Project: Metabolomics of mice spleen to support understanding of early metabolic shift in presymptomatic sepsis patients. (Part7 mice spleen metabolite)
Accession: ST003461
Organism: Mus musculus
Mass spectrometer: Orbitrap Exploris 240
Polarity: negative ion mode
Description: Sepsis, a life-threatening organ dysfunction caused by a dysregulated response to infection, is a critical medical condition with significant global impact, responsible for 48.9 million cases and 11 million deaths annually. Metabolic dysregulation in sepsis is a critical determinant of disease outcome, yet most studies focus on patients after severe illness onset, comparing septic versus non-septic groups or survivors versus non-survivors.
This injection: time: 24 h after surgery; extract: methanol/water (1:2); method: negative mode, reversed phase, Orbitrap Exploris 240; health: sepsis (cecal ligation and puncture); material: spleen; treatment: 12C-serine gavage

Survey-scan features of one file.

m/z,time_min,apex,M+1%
187.109,5.83,3.0e6,8
68.996,5.84,1.3e6,-
284.162,5.84,9.6e5,15
245.114,5.84,7.4e5,12
366.016,5.84,4.8e5,16
221.093,5.85,4.5e6,11
512.114,5.85,5.3e5,30
201.124,5.86,4.0e7,10
492.145,5.86,2.7e6,23
346.047,5.86,2.6e6,13
403.256,5.86,2.6e6,22
502.173,5.86,2.4e6,26
658.300,5.86,1.7e6,33
336.018,5.86,1.6e6,11
325.989,5.86,9.7e5,-
301.049,5.86,6.4e5,10
327.986,5.86,6.0e5,-
456.168,5.86,5.3e5,-
291.021,5.86,4.8e5,12
231.135,5.87,7.8e6,11
433.267,5.87,6.9e5,-
486.178,5.87,6.6e5,-
522.156,5.87,5.4e5,-
330.052,5.89,7.2e5,-
304.130,5.89,6.2e5,14
320.023,5.89,5.7e5,-
345.128,5.89,4.9e5,12
471.208,5.90,6.3e5,20
318.110,5.91,7.0e5,16
135.902,5.92,5.8e5,-
225.897,5.93,6.3e5,4
364.049,5.94,7.8e5,15
229.156,5.95,5.1e6,12
172.991,5.95,3.2e6,7
374.078,5.95,9.2e5,16
259.130,5.97,1.2e7,11
373.123,5.97,5.4e5,13
330.204,5.99,8.3e5,16
245.114,6.02,4.9e6,11
227.104,6.02,4.2e6,11
332.125,6.02,5.3e5,15
359.107,6.02,4.9e5,-
706.390,6.02,4.9e5,42
233.096,6.05,6.7e6,9
467.201,6.05,6.9e5,20
347.089,6.05,5.2e5,11
251.104,6.06,7.6e6,13
293.151,6.06,8.9e5,14
467.263,6.07,1.6e6,21
278.115,6.08,2.3e6,14
330.204,6.11,4.7e6,16
292.130,6.11,1.1e6,14
444.197,6.11,8.3e5,20
221.093,6.13,1.1e6,11
676.332,6.13,9.5e5,34
406.050,6.13,6.6e5,-
261.128,6.14,3.4e6,11
260.104,6.15,5.0e6,13
555.279,6.15,1.9e6,27
203.082,6.15,9.8e5,-
227.140,6.15,9.4e5,14
229.156,6.16,9.6e6,12
68.996,6.16,1.5e6,-
459.319,6.16,9.2e5,23
293.151,6.16,7.8e5,16
374.078,6.16,5.7e5,23
190.054,6.18,8.0e6,7
427.220,6.18,9.1e5,24
265.119,6.19,9.8e6,15
235.109,6.19,8.0e6,13
380.031,6.19,8.2e5,18
379.112,6.19,6.8e5,16
364.036,6.19,6.0e5,34
456.181,6.19,4.9e5,-
370.002,6.19,4.7e5,16
272.162,6.21,4.7e5,11
293.114,6.25,2.3e6,16
261.128,6.25,6.0e5,9
279.099,6.28,1.9e6,14
261.088,6.28,1.3e6,14
748.359,6.29,1.4e6,84
229.156,6.32,4.4e7,12
459.319,6.32,8.3e6,25
374.078,6.32,3.3e6,18
558.236,6.32,3.0e6,29
742.394,6.32,2.3e6,39
548.207,6.32,2.2e6,32
364.049,6.32,1.8e6,16
202.079,6.32,7.9e5,18
329.081,6.32,7.4e5,16
354.021,6.32,5.8e5,-
343.148,6.32,5.0e5,13
297.143,6.32,4.9e5,-
366.215,6.33,1.7e6,18
293.151,6.33,7.9e5,18
741.896,6.33,4.8e5,30
267.081,6.34,8.5e5,11
290.115,6.35,5.2e5,-
100.934,6.36,4.9e5,-
263.140,6.37,2.0e6,15
145.931,6.37,1.0e6,-
317.126,6.37,6.3e5,15
327.135,6.38,8.4e5,18
274.120,6.40,1.0e6,14
783.878,6.40,5.1e5,81
391.116,6.42,3.4e6,14
277.123,6.42,1.8e6,11
313.100,6.42,1.3e6,13
261.128,6.42,1.0e6,10
340.118,6.42,8.1e5,12
293.151,6.45,3.5e6,16
765.932,6.45,7.4e5,87
243.171,6.48,2.1e6,13
68.996,6.48,1.5e6,-
332.165,6.49,1.1e6,16
261.128,6.50,2.6e6,11
406.050,6.50,5.7e5,16
525.276,6.51,4.9e5,-
263.140,6.53,1.1e7,15
408.063,6.53,2.2e6,20
527.288,6.53,1.6e6,33
398.034,6.53,1.2e6,18
616.177,6.53,6.0e5,-
388.005,6.53,5.1e5,37
377.133,6.53,5.1e5,18
295.112,6.54,9.9e5,15
302.151,6.57,1.4e6,16
330.204,6.57,7.0e5,16
327.135,6.58,2.1e6,19
243.171,6.59,8.7e6,13
388.094,6.59,1.9e6,17
378.065,6.59,1.3e6,18
487.351,6.59,7.4e5,-
458.212,6.60,1.5e6,20
380.196,6.60,1.3e6,15
588.398,6.60,7.5e5,30
371.266,6.60,7.5e5,23
390.225,6.60,5.2e5,24
399.273,6.61,1.0e6,20
328.224,6.66,2.9e6,17
442.217,6.66,1.5e6,20
243.171,6.68,2.3e6,13
388.094,6.68,5.9e5,18
261.125,6.69,8.9e5,17
100.934,6.69,6.8e5,-
295.112,6.70,1.2e6,14
273.146,6.71,5.3e5,14
259.130,6.74,7.3e5,11
277.156,6.77,2.1e6,15
145.931,6.77,1.1e6,-
100.934,6.77,6.7e5,-
125.873,6.77,6.0e5,-
422.078,6.77,5.7e5,20
215.869,6.80,6.6e5,-
328.224,6.80,4.9e5,18
277.156,6.84,9.5e6,16
422.078,6.84,2.1e6,20
412.050,6.84,1.5e6,17
555.319,6.84,6.0e5,-
186.114,6.84,5.5e5,9
463.199,6.84,5.2e5,28
402.021,6.84,5.1e5,26
100.934,6.85,6.2e5,-
311.140,6.92,1.3e6,18
206.973,6.92,8.6e5,-
316.167,6.93,1.0e6,19
792.364,6.97,5.7e5,101
342.240,6.99,3.5e6,19
456.233,6.99,1.6e6,22
68.996,7.00,1.4e6,-
100.934,7.03,1.0e6,-
100.934,7.10,1.2e6,-
145.931,7.11,1.2e6,-
68.996,7.13,1.3e6,-
146.939,7.13,9.8e5,-
145.931,7.18,1.2e6,-
225.897,7.18,1.1e6,4
100.934,7.19,1.3e6,-
125.873,7.19,6.4e5,-
298.943,7.24,3.6e6,4
138.020,7.24,9.9e5,6
309.963,7.27,5.1e5,12
187.098,7.28,2.6e6,8
171.103,7.32,5.4e5,-
145.931,7.34,1.0e6,-
100.934,7.36,1.2e6,-
412.207,7.38,1.5e6,19
361.209,7.38,9.7e5,15
344.219,7.38,6.0e5,23
569.317,7.41,4.9e5,28
100.934,7.46,8.2e5,-
68.996,7.59,1.5e6,-
129.936,7.61,8.1e5,-
100.934,7.69,2.2e6,-
242.176,7.72,1.7e6,13
413.975,7.73,6.7e5,29
68.996,7.75,1.6e6,-
383.982,7.82,4.3e6,22
373.953,7.82,1.6e6,20
145.931,7.86,1.8e6,-
68.996,7.89,1.3e6,-
100.934,7.94,1.2e6,-
293.176,7.96,6.4e5,21
145.931,7.98,1.8e6,-
207.139,8.00,9.2e5,13
100.934,8.02,1.9e6,-
68.996,8.08,1.4e6,-
660.168,8.08,1.0e6,44
100.934,8.10,2.8e6,-
144.923,8.10,7.8e5,-
68.996,8.15,1.3e6,-
458.001,8.27,2.1e6,31
100.934,8.27,1.9e6,-
447.972,8.27,8.0e5,31
68.996,8.36,1.2e6,-
206.973,8.38,1.0e6,-
100.934,8.44,1.9e6,-
145.931,8.46,2.3e6,-
221.947,8.46,1.6e6,-
100.934,8.48,1.2e6,-
265.148,8.51,4.0e6,13
211.918,8.51,1.3e6,-
297.153,8.57,2.0e6,16
227.894,8.59,7.0e5,-
234.924,8.59,4.8e5,-
100.934,8.60,2.0e6,-
125.873,8.60,1.4e6,-
177.957,8.60,7.8e5,-
137.899,8.60,7.5e5,-
135.902,8.61,2.3e6,-
225.897,8.61,2.2e6,-
215.869,8.61,1.3e6,-
127.870,8.61,8.8e5,-
217.866,8.61,8.6e5,-
167.928,8.61,7.1e5,-
224.896,8.61,4.9e5,-
235.926,8.62,2.4e6,-
100.934,8.77,2.5e6,-
68.996,8.77,2.1e6,-
546.199,8.79,1.0e6,37
556.228,8.80,2.2e6,55
411.305,8.81,2.6e7,27
457.311,8.81,2.3e7,28
823.619,8.81,3.5e6,54
525.299,8.81,2.8e6,29
479.293,8.81,2.2e6,28
474.301,8.81,1.5e6,33
447.282,8.81,1.4e6,28
845.601,8.81,1.1e6,63
511.231,8.81,1.1e6,35
202.079,8.81,9.3e5,14
876.530,8.81,7.3e5,57
547.281,8.81,7.0e5,34
723.482,8.81,6.4e5,42
470.288,8.81,6.0e5,33
536.171,8.81,5.6e5,40
625.224,8.81,5.5e5,32
540.234,8.81,5.2e5,39
299.919,8.82,6.9e5,-
309.174,8.85,2.7e6,17
100.934,8.85,2.2e6,-
521.991,8.93,6.5e5,35
532.020,8.94,1.4e6,38
311.169,8.96,4.3e6,17
145.931,9.00,2.3e6,-
100.934,9.03,1.4e6,-
353.200,9.07,2.1e6,18
436.132,9.08,8.6e5,24
446.161,9.08,7.9e5,20
472.109,9.08,5.4e5,22
100.934,9.09,2.0e6,-
421.227,9.18,3.4e6,20
125.873,9.18,1.7e6,2
397.227,9.19,1.1e6,16
398.072,9.27,7.5e5,17
100.934,9.28,2.4e6,-
441.253,9.28,5.9e5,22
485.279,9.36,4.8e5,28
293.179,9.42,1.8e6,15
100.934,9.43,1.6e6,-
325.184,9.44,4.7e6,20
145.931,9.60,2.6e6,-
145.931,9.67,2.7e6,-
100.934,9.68,2.2e6,-
100.934,9.94,2.4e6,-
337.206,9.95,7.2e5,16
606.039,9.98,5.3e5,38
100.934,10.00,2.2e6,-
339.200,10.04,2.0e6,19
100.934,10.06,1.5e6,-
145.931,10.11,2.7e6,-
135.902,10.11,2.6e6,-
100.934,10.11,2.5e6,-
145.931,10.15,2.6e6,-
100.934,10.27,2.3e6,-
68.996,10.35,1.2e6,-
100.934,10.43,2.2e6,-
100.934,10.53,1.4e6,-
68.996,10.57,1.2e6,-
145.931,10.58,2.9e6,-
100.934,10.58,2.3e6,-
100.934,10.63,1.4e6,-
100.934,10.77,2.5e6,-
125.873,10.78,1.6e6,-
145.931,10.86,2.8e6,-
100.934,10.87,1.4e6,-
100.934,10.98,1.5e6,-
145.931,11.10,2.7e6,-
68.996,11.11,1.2e6,-
100.934,11.16,2.3e6,-
100.934,11.23,1.4e6,-
100.934,11.44,3.0e6,-
145.931,11.45,2.9e6,-
68.996,11.47,1.2e6,-
100.934,11.60,2.4e6,-
100.934,11.83,2.4e6,-
100.934,11.89,1.4e6,-
68.996,11.93,1.1e6,-
100.934,11.94,2.5e6,-
100.934,12.11,2.4e6,-
100.934,12.18,1.6e6,-
68.996,12.21,1.1e6,-
100.934,12.27,2.5e6,-
145.931,12.28,3.1e6,-
68.996,12.32,1.1e6,-
145.931,12.35,3.0e6,-
135.902,12.35,2.8e6,-
68.996,12.39,1.1e6,-
100.934,12.44,2.6e6,-
68.996,12.47,1.1e6,-
100.934,12.57,1.5e6,-
145.931,12.62,3.0e6,-
100.934,12.78,2.8e6,-
145.931,12.79,3.1e6,-
100.934,12.94,2.7e6,-
68.996,12.98,1.1e6,-
125.873,13.10,1.5e6,-
100.934,13.11,2.9e6,-
145.931,13.13,3.2e6,-
68.996,13.15,1.1e6,-
100.934,13.18,2.2e6,-
100.934,13.27,2.7e6,-
100.934,13.35,2.3e6,-
68.996,13.59,1.1e6,-
100.934,13.61,2.8e6,-
145.931,13.62,3.2e6,-
145.931,13.67,3.0e6,-
100.934,13.76,1.5e6,-
100.934,13.84,2.4e6,-
145.931,13.94,3.0e6,-
100.934,13.94,2.4e6,-
100.934,14.08,1.6e6,-
100.934,14.13,1.7e6,-
100.934,14.45,3.2e6,-
412.192,14.45,1.0e6,28
100.934,14.61,2.9e6,-
145.931,14.62,3.0e6,-
100.934,14.78,2.9e6,-
145.931,14.87,2.8e6,-
